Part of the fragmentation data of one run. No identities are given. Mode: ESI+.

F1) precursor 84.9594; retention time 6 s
Peak m/z|norm. int.
53.003|4
56.965|100
71.952|13
84.960|17

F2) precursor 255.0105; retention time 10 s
Peak m/z|norm. int.
51.023|6
53.039|3
55.935|6
56.965|100
57.070|4
73.991|5
74.975|7
92.002|3
92.986|3
95.049|4
158.027|4
213.984|3
214.090|3
231.995|41
232.998|3
236.071|2
250.006|50
255.010|7

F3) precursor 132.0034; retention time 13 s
Peak m/z|norm. int.
55.935|83
56.965|8
62.929|13
71.929|26
72.937|32
78.997|7
86.096|17
88.021|18
90.903|11
90.948|79
97.008|100
99.003|31
105.070|2
107.950|16
108.958|73
113.964|20
122.019|54
125.961|31

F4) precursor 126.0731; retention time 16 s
Peak m/z|norm. int.
56.965|100
71.952|13
84.960|72
93.037|9
102.948|1
102.970|31
120.981|17

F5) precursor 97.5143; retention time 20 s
Peak m/z|norm. int.
55.055|4
55.935|100
56.943|8
56.965|87
67.018|4
69.034|3
72.937|82
90.948|26

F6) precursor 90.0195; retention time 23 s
Peak m/z|norm. int.
55.935|13
56.965|100
72.937|13
74.975|2

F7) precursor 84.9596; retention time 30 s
Peak m/z|norm. int.
53.768|3
56.965|100
63.843|3
71.952|14
84.960|25

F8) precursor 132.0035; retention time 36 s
Peak m/z|norm. int.
53.003|4
55.935|83
56.965|8
62.929|9
71.929|24
72.937|36
78.997|7
86.096|19
88.021|15
90.903|9
90.948|90
97.008|100
99.003|34
107.950|13
108.958|77
113.964|26
122.019|53
125.961|26

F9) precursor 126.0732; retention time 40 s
Peak m/z|norm. int.
56.965|100
67.935|1
71.952|13
75.026|2
79.021|2
84.960|73
93.037|10
102.970|28
120.981|16

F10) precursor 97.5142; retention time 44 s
Peak m/z|norm. int.
55.935|99
56.943|8
56.965|100
71.086|4
72.937|85
90.948|35

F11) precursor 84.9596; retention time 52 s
Peak m/z|norm. int.
53.003|4
56.965|100
71.952|14
84.960|22

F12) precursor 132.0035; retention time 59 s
Peak m/z|norm. int.
55.935|72
62.929|11
71.929|27
72.937|99
78.997|7
80.107|5
83.057|6
86.096|10
88.022|24
90.903|13
90.948|74
97.008|100
99.003|29
105.037|5
108.958|20
113.964|20
122.019|52
125.961|6

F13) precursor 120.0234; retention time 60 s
Peak m/z|norm. int.
56.965|11
78.997|6
91.054|5
97.008|100
107.926|6
120.023|38

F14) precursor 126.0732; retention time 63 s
Peak m/z|norm. int.
56.965|100
71.952|12
84.960|91
85.963|1
102.970|24
120.981|8

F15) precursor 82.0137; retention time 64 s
Peak m/z|norm. int.
56.965|100
58.998|24
71.029|24
74.975|2
76.091|2
77.008|13
80.034|9

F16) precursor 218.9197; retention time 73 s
Peak m/z|norm. int.
80.948|4
82.945|100
90.977|24
126.132|2

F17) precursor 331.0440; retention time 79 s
Peak m/z|norm. int.
56.965|100
71.952|3
91.923|2
101.860|2
125.107|3
160.028|2
164.023|2
181.065|2
199.074|2
204.932|1
225.056|6
243.065|7
287.056|12
305.066|8
306.975|2
308.185|2

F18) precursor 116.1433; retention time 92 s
Peak m/z|norm. int.
53.003|4
55.018|1
55.054|1
56.058|1
56.965|6
57.070|3
57.935|2
69.070|1
70.065|100
71.068|7
74.931|1
88.076|1
93.036|1
116.143|11

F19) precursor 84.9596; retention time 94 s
Peak m/z|norm. int.
53.003|6
56.965|100
71.952|16
84.960|14

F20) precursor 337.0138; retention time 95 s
Peak m/z|norm. int.
63.942|54
70.065|6
80.945|11
115.970|6
116.966|100
117.966|6
131.953|5
139.982|5
141.998|17
195.024|5
197.076|16
215.087|24
267.046|14
285.057|7
293.024|9
311.035|29
312.037|5
337.015|9

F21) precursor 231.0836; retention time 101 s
Peak m/z|norm. int.
55.935|5
56.050|4
56.965|95
70.065|4
84.044|5
84.960|4
152.192|3
158.012|13
185.055|5
204.018|5
222.029|4
231.084|100

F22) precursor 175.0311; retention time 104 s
Peak m/z|norm. int.
55.935|3
56.965|100
57.070|3
58.065|2
71.952|2
84.960|28
97.008|18
100.991|2
102.970|9
119.002|3
120.981|2
125.003|8
130.832|2
133.008|2
135.003|2
146.997|2
153.014|6
165.007|9

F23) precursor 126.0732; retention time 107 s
Peak m/z|norm. int.
53.039|1
56.965|100
67.935|2
71.952|9
75.026|2
79.021|1
84.960|62
93.037|15
102.970|25
120.981|14
126.074|2

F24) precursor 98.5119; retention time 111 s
Peak m/z|norm. int.
54.021|7
55.935|67
56.965|100
57.935|9
62.939|8
72.937|66
74.099|8
90.948|20

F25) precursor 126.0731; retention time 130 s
Peak m/z|norm. int.
56.965|100
71.952|13
74.975|2
75.026|1
84.960|70
93.037|18
102.970|28
120.981|18

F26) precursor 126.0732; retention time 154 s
Peak m/z|norm. int.
56.965|100
71.952|13
75.026|3
84.960|70
93.037|16
102.970|26
120.981|15

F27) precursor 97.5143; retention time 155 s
Peak m/z|norm. int.
55.935|81
56.965|100
72.937|60
87.004|4
90.948|27

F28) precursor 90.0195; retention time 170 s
Peak m/z|norm. int.
50.185|2
50.280|2
50.749|2
55.935|19
56.965|100
67.510|2
72.937|13

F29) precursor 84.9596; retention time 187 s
Peak m/z|norm. int.
53.003|5
56.965|100
57.891|3
71.952|17
84.960|30

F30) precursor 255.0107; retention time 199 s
Peak m/z|norm. int.
50.015|4
51.023|9
53.039|3
55.935|4
56.965|100
57.070|4
73.991|8
74.975|7
95.049|6
141.000|4
158.027|4
213.984|3
214.090|3
231.995|43
232.999|4
250.006|49
251.008|4
255.011|7

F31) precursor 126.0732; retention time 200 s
Peak m/z|norm. int.
56.965|100
71.952|12
75.026|2
84.960|72
93.037|21
102.970|26
120.981|13
126.073|1

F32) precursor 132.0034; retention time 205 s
Peak m/z|norm. int.
55.935|74
56.965|13
58.027|5
58.073|6
71.929|14
72.937|100
78.997|8
86.096|48
88.021|13
90.903|13
90.947|60
97.008|98
99.003|38
107.950|8
108.958|14
113.963|24
122.019|66
125.961|11

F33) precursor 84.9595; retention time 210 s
Peak m/z|norm. int.
55.956|3
56.965|100
71.952|15
84.960|16

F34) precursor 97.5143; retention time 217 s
Peak m/z|norm. int.
53.939|3
55.055|3
55.935|71
56.965|100
72.937|52
90.948|23

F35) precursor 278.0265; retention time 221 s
Peak m/z|norm. int.
56.965|100
140.067|7
192.912|7
231.995|37
236.071|26
250.006|48
255.011|12

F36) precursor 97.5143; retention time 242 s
Peak m/z|norm. int.
50.048|2
55.935|45
56.965|100
72.937|43
87.004|3
90.948|16

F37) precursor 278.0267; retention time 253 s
Peak m/z|norm. int.
56.965|100
59.948|4
73.991|6
106.080|5
112.897|5
120.010|5
231.995|39
236.072|27
250.006|63
273.021|5

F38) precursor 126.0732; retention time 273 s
Peak m/z|norm. int.
56.965|100
71.952|13
75.026|3
79.021|3
84.960|73
93.037|26
102.970|24
120.981|15

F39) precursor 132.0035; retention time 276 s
Peak m/z|norm. int.
53.003|5
55.935|53
56.965|24
71.929|12
72.937|24
78.997|6
86.096|37
88.021|15
90.903|5
90.948|59
93.037|7
97.008|100
99.003|34
107.950|7
108.958|50
113.964|14
122.019|57
125.961|14

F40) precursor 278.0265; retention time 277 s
Peak m/z|norm. int.
56.965|100
57.070|1
73.991|3
74.975|6
80.948|2
92.002|2
149.023|2
195.076|1
213.984|4
231.995|55
232.998|4
236.071|29
237.075|6
250.006|65
251.009|4
255.012|13
256.014|2
273.021|10

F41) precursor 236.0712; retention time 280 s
Peak m/z|norm. int.
55.935|5
56.965|100
73.991|10
231.995|21
236.071|30

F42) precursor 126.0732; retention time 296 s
Peak m/z|norm. int.
56.965|100
71.952|12
75.026|6
79.021|4
84.960|87
93.037|42
94.036|1
95.016|2
102.970|28
111.047|1
120.981|14
126.073|4

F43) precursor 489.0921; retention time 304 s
Peak m/z|norm. int.
50.952|1
56.916|1
62.982|7
308.333|2
421.105|100
422.110|12
489.091|14

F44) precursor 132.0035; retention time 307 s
Peak m/z|norm. int.
55.935|41
56.965|39
62.929|9
71.929|10
72.937|66
76.082|5
78.997|11
86.096|35
88.021|21
90.903|6
90.948|42
93.037|7
97.007|100
99.003|38
108.958|8
113.963|8
122.019|60
125.961|9

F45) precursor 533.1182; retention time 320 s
Peak m/z|norm. int.
62.982|14
74.072|3
109.869|3
118.972|5
284.729|4
315.835|3
465.132|100
466.134|12
533.119|27

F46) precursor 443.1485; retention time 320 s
Peak m/z|norm. int.
58.034|3
98.136|4
100.900|5
264.728|4
385.145|21
443.149|100

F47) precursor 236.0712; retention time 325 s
Peak m/z|norm. int.
55.935|10
56.965|100
72.031|7
73.991|10
168.949|8
231.995|34
236.072|14

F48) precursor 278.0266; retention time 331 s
Peak m/z|norm. int.
51.023|2
56.965|100
73.991|6
74.975|2
80.948|2
91.926|2
92.002|1
101.932|2
187.027|1
213.984|2
231.995|49
232.998|2
236.072|22
237.075|2
250.006|53
251.009|2
255.011|10
273.022|6

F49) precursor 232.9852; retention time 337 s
Peak m/z|norm. int.
56.965|27
61.064|4
125.935|8
153.029|45
232.985|100

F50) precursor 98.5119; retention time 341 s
Peak m/z|norm. int.
55.935|28
56.965|100
58.072|5
72.937|31
88.032|6
90.948|10

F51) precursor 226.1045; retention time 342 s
Peak m/z|norm. int.
55.054|8
56.965|30
66.950|7
90.977|60
97.007|7
127.101|7
171.026|31
201.791|7
204.063|15
226.104|100

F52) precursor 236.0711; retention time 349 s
Peak m/z|norm. int.
56.965|100
73.991|10
231.995|28
236.072|14

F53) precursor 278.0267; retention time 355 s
Peak m/z|norm. int.
56.965|100
69.070|3
73.992|6
106.057|4
188.075|3
231.995|55
236.072|20
250.005|68
255.011|7
273.022|7

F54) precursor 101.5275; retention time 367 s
Peak m/z|norm. int.
50.473|2
51.350|2
56.965|100
60.045|2
69.240|2
83.768|2
97.008|20

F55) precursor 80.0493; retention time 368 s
Peak m/z|norm. int.
53.002|13
56.965|100
63.998|3
70.968|2
80.049|13

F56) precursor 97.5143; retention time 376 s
Peak m/z|norm. int.
55.935|20
56.965|100
60.005|1
72.937|18
87.004|2
90.948|12

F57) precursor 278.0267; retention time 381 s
Peak m/z|norm. int.
52.966|2
56.965|100
73.991|12
80.075|3
84.964|2
109.083|3
211.180|3
231.995|46
236.071|19
237.075|3
250.006|57
255.011|13
256.016|4
273.021|4

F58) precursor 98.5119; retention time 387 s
Peak m/z|norm. int.
55.935|24
56.965|100
72.937|8
89.905|6

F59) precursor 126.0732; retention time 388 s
Peak m/z|norm. int.
56.965|100
61.011|1
71.952|12
75.026|12
77.042|1
79.021|8
81.000|1
84.960|78
93.037|73
94.036|1
95.016|2
96.996|1
102.970|25
111.047|1
120.981|10
126.074|6

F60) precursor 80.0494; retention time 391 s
Peak m/z|norm. int.
53.002|15
53.998|4
56.965|100
63.998|7
80.050|15

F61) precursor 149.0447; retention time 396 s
Peak m/z|norm. int.
50.015|22
55.935|10
62.990|22
65.039|20
67.935|11
75.026|13
79.021|65
81.000|52
91.058|78
93.037|100
96.995|18
97.007|81
116.966|19
122.019|24
149.044|23

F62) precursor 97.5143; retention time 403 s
Peak m/z|norm. int.
55.054|1
55.935|21
56.965|100
72.937|18
87.004|5
90.948|9
96.009|1

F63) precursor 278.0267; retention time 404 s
Peak m/z|norm. int.
55.068|2
56.965|100
73.991|5
74.975|2
100.057|2
130.924|2
157.920|2
187.026|2
213.986|2
231.995|39
236.072|14
250.006|38
255.010|4

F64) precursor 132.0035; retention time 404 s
Peak m/z|norm. int.
50.015|4
52.956|5
53.003|6
53.072|4
55.935|47
56.965|63
71.929|6
72.937|55
78.997|7
86.096|24
88.021|9
90.947|41
93.037|23
97.008|100
99.003|36
108.958|8
113.964|6
122.019|75

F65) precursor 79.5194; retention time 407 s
Peak m/z|norm. int.
51.047|2
53.002|18
56.965|100
63.998|2
74.062|2
76.515|2
76.857|2

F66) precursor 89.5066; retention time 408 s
Peak m/z|norm. int.
55.935|26
56.965|100
60.089|2
72.937|33
86.866|2

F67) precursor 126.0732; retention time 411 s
Peak m/z|norm. int.
56.965|100
61.011|1
62.990|1
71.952|11
75.026|9
77.042|1
79.021|6
81.000|2
84.960|86
93.037|58
94.036|1
95.016|2
102.970|29
111.047|1
120.981|13
126.073|6

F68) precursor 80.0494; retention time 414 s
Peak m/z|norm. int.
53.003|27
56.965|100
61.011|4
80.049|22

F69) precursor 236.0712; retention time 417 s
Peak m/z|norm. int.
55.935|5
56.076|5
56.965|100
65.094|6
73.991|9
74.976|7
75.059|6
91.924|12
161.813|6
231.995|37
236.071|33

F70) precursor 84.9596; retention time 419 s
Peak m/z|norm. int.
53.002|5
56.965|100
71.952|16
84.960|27

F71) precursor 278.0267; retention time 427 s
Peak m/z|norm. int.
53.084|2
56.965|100
71.952|2
73.991|5
91.925|3
201.818|3
231.995|33
236.070|15
250.006|41
255.011|5
268.015|3
273.022|4

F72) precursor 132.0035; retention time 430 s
Peak m/z|norm. int.
53.003|3
55.935|28
56.965|6
57.935|5
58.074|4
62.929|5
66.965|4
71.929|7
72.937|42
86.096|23
88.022|10
90.903|6
90.948|27
97.008|100
99.003|35
113.964|7
122.019|62
124.930|4

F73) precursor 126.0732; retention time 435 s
Peak m/z|norm. int.
56.965|100
71.952|12
74.975|1
79.021|2
84.960|71
93.037|15
102.970|28
120.981|17
126.073|1

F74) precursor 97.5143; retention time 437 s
Peak m/z|norm. int.
55.935|21
56.965|100
72.937|20
90.948|8

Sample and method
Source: Homo sapiens
MS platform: Q Exactive
Clinical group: first episode psychosis
Material: plasma
Project: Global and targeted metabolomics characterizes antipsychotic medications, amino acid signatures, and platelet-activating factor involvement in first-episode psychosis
